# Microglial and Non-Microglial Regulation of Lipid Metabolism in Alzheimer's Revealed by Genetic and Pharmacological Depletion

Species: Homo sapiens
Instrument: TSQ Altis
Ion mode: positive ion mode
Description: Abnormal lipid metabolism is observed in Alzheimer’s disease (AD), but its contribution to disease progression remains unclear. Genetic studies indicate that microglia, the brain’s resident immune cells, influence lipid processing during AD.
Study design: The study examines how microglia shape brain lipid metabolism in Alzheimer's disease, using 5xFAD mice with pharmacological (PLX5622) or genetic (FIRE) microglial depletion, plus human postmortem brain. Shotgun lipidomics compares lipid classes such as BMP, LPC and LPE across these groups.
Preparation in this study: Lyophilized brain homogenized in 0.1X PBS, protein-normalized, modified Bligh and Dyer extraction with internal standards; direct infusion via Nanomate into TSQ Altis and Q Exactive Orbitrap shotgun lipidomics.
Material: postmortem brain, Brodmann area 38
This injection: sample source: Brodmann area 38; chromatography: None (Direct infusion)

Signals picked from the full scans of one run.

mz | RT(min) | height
363.2 | 0.96 | 4.2e5
220.1 | 0.96 | 4.0e5
379.2 | 0.96 | 3.9e5
434.2 | 0.96 | 2.0e5
369.2 | 0.96 | 1.5e5
377.2 | 0.96 | 1.4e5
291.2 | 0.96 | 1.4e5
375.1 | 0.96 | 1.3e5
349.1 | 0.98 | 3.3e6
337.0 | 0.98 | 3.0e6
249.1 | 0.98 | 5.7e5
335.1 | 0.98 | 3.1e5
348.2 | 0.98 | 2.4e5
209.0 | 0.98 | 2.4e5
343.2 | 0.98 | 2.2e5
333.2 | 0.98 | 2.1e5
211.1 | 0.98 | 1.9e5
331.1 | 0.98 | 1.5e5
341.1 | 0.98 | 1.4e5
332.2 | 0.98 | 1.3e5
